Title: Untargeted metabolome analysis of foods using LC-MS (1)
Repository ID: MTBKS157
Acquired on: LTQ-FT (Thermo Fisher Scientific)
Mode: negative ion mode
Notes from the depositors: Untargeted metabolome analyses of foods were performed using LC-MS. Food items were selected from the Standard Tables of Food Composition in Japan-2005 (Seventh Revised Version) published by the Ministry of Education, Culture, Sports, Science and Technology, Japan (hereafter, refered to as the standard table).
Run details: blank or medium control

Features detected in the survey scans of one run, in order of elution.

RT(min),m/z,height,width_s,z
36.84,460.339,6.0e2,26,-
36.88,690.502,1.5e3,28,-
36.92,613.801,1.7e3,11,-
36.92,789.166,1.0e3,15,-
36.92,424.941,9.4e2,11,-
36.92,394.589,8.4e2,33,-
37.01,394.569,5.8e2,10,-
37.06,789.143,9.8e2,28,-
37.06,502.186,6.0e2,28,-
37.09,1104.787,6.3e2,20,-
37.09,920.666,5.9e2,33,-
37.30,552.419,1.1e3,50,-
37.30,424.941,6.1e2,20,-
37.34,613.798,1.2e3,29,-
37.34,789.162,1.0e3,36,-
37.34,424.937,6.8e2,36,-
37.34,520.466,6.4e2,386,-
37.38,613.756,8.9e2,22,-
37.42,394.584,6.6e2,29,-
37.42,394.592,5.7e2,21,-
37.42,424.945,5.2e2,26,-
37.50,789.144,1.1e3,49,-
37.54,690.513,1.3e3,14,-
37.54,1381.001,8.0e2,26,-
37.58,613.771,1.5e3,12,-
37.58,394.572,8.3e2,59,-
37.58,424.919,8.1e2,12,-
37.66,424.932,6.9e2,64,-
37.74,1380.955,9.3e2,32,-
37.78,690.480,1.4e3,15,-
37.78,613.763,1.2e3,15,-
37.78,789.117,1.0e3,17,-
37.78,552.387,8.4e2,13,-
37.78,920.628,5.3e2,18,-
37.83,394.568,5.7e2,20,-
37.83,460.336,5.4e2,32,-
37.87,690.499,1.5e3,41,-
37.87,789.134,1.1e3,25,-
37.87,552.401,1.0e3,30,-
37.87,424.926,7.6e2,34,-
37.87,502.184,6.3e2,30,-
37.87,1104.779,6.1e2,15,-
37.87,920.654,6.0e2,41,-
37.96,613.778,1.4e3,39,-
37.99,394.576,8.3e2,39,-
38.11,424.939,6.7e2,30,-
38.16,613.825,1.4e3,22,-
38.16,552.437,1.0e3,22,-
38.16,424.953,8.4e2,20,-
38.16,394.598,8.4e2,23,-
38.20,613.797,1.5e3,25,-
38.20,789.157,1.1e3,30,-
38.20,1381.001,8.3e2,22,-
38.20,394.585,7.8e2,23,-
38.20,424.937,7.2e2,17,-
38.20,460.348,6.0e2,23,-
38.20,502.196,5.8e2,20,-
38.25,424.945,6.9e2,17,-
38.25,394.592,5.8e2,27,-
38.29,690.540,1.2e3,37,-
38.29,613.816,1.2e3,15,-
38.29,789.168,1.0e3,17,-
38.40,690.526,1.2e3,17,-
38.40,613.790,1.1e3,14,-
38.40,552.426,6.5e2,17,-
38.53,394.567,8.1e2,15,-
38.53,424.918,8.0e2,28,-
38.57,613.765,1.5e3,12,-
38.57,394.563,7.8e2,10,-
38.61,690.480,1.5e3,12,-
38.61,613.757,1.2e3,15,-
38.61,789.117,9.5e2,15,-
38.61,552.386,8.5e2,15,-
38.61,424.914,7.1e2,10,-
38.61,460.322,6.0e2,15,-
38.69,552.395,9.7e2,28,-
38.74,502.183,6.1e2,50,-
38.78,690.495,1.5e3,50,-
38.78,789.136,1.1e3,23,-
38.82,613.775,1.4e3,51,-
38.82,552.399,8.3e2,33,-
38.82,1380.954,8.1e2,10,-
38.82,920.649,5.7e2,46,-
38.87,394.578,8.0e2,90,-
38.87,424.928,6.5e2,35,-
38.87,460.334,5.9e2,43,-
38.92,690.462,1.4e3,13,-
38.92,613.746,1.4e3,23,-
38.92,552.374,8.4e2,21,-
38.96,1380.985,7.1e2,33,-
39.12,424.923,6.2e2,28,-
39.12,613.756,6.0e2,27,-
39.12,519.714,5.2e2,451,-
39.20,394.592,5.5e2,30,-
39.28,613.797,1.5e3,12,-
39.28,789.162,1.1e3,10,-
39.28,552.418,9.3e2,12,-
39.28,460.348,5.2e2,25,-
39.33,613.805,8.9e2,13,-
39.33,613.816,8.2e2,17,-
39.33,552.434,6.1e2,17,-
39.41,690.506,1.5e3,35,-
39.41,502.190,6.1e2,20,-
39.45,552.410,9.9e2,28,-
39.45,460.342,5.4e2,27,-
39.49,613.787,1.5e3,35,-
39.49,789.153,1.1e3,40,-
39.49,424.936,8.5e2,13,-
39.49,394.582,7.5e2,12,-
39.49,1104.800,5.6e2,28,-
39.49,502.197,5.6e2,27,-
39.58,690.514,1.6e3,15,-
39.71,789.133,9.7e2,15,-
39.71,1104.773,5.2e2,12,-
39.74,424.931,8.0e2,30,-
39.87,552.423,6.7e2,22,-
39.95,920.607,5.2e2,9,-
39.99,690.491,1.5e3,35,-
39.99,789.127,1.1e3,22,-
40.03,552.394,9.6e2,32,-
40.03,424.922,7.2e2,35,-
40.03,1104.762,6.3e2,38,-
40.12,690.517,1.5e3,13,-
40.12,613.795,1.5e3,13,-
40.12,424.940,7.9e2,11,-
40.16,394.582,6.4e2,23,-
40.21,552.389,1.1e3,10,-
40.21,424.916,9.3e2,35,-
40.21,394.567,9.2e2,60,-
40.21,502.176,6.6e2,45,-
40.28,690.499,1.3e3,27,-
40.28,613.778,1.3e3,30,-
40.32,1380.942,8.1e2,50,-
40.32,394.562,5.5e2,18,-
40.32,424.922,5.5e2,27,-
40.37,613.767,1.2e3,23,-
40.37,552.392,8.2e2,20,-
40.37,920.638,6.8e2,20,-
40.45,690.475,1.3e3,13,-
40.45,613.757,1.3e3,18,-
40.45,424.912,6.9e2,18,-
40.50,613.785,1.3e3,20,-
40.50,552.407,8.8e2,15,-
40.54,613.746,1.3e3,10,-
40.54,552.374,8.7e2,10,-
40.54,424.906,7.1e2,17,-
40.58,789.143,1.1e3,15,-
40.58,920.660,6.9e2,30,-
40.62,480.494,6.5e2,2026,-
40.62,424.934,6.0e2,25,-
40.66,613.810,1.1e3,15,-
40.66,789.181,9.1e2,10,-
40.70,690.524,1.5e3,17,-
40.70,613.801,1.4e3,32,-
40.74,789.164,1.1e3,46,-
40.74,552.416,9.9e2,22,-
40.74,424.940,8.9e2,13,-
40.74,394.587,8.3e2,45,-
40.79,424.945,7.3e2,38,-
40.83,613.795,1.4e3,17,-
40.91,789.175,7.7e2,30,-
40.91,552.440,7.6e2,23,-
40.95,613.825,1.2e3,15,-
41.08,552.420,7.6e2,28,-
41.12,920.684,6.3e2,33,-
41.16,690.513,1.4e3,28,-
41.16,424.934,7.8e2,18,-
41.16,460.342,5.7e2,71,-
41.16,502.191,5.2e2,28,-
41.21,1380.970,7.9e2,46,-
41.29,460.333,6.0e2,41,-
41.34,690.504,1.6e3,28,-
41.34,613.785,1.5e3,28,-
41.34,789.144,1.1e3,49,-
41.34,552.408,9.8e2,30,-
41.34,394.578,8.7e2,50,-
41.34,424.930,8.4e2,15,-
41.34,1104.790,6.1e2,26,-
41.41,613.801,1.3e3,15,-
41.54,613.770,1.4e3,33,-
41.54,394.572,7.0e2,23,-
41.59,690.489,1.4e3,23,-
41.59,789.126,9.8e2,26,-
41.63,613.777,1.0e3,16,-
41.63,552.386,6.0e2,26,-
41.72,424.914,5.5e2,15,-
41.80,552.410,8.5e2,22,-
41.84,690.505,1.3e3,25,-
41.89,690.514,1.3e3,22,-
41.89,613.789,1.2e3,23,-
41.89,789.152,9.5e2,15,-
41.89,920.677,5.6e2,28,-
41.92,1380.984,8.1e2,15,-
41.92,552.417,8.0e2,20,-
41.92,394.586,7.0e2,22,-
41.92,1104.797,5.2e2,13,-
42.05,690.525,1.4e3,35,-
42.05,613.800,1.3e3,25,-
42.18,690.466,1.3e3,20,-
42.18,789.104,8.7e2,16,-
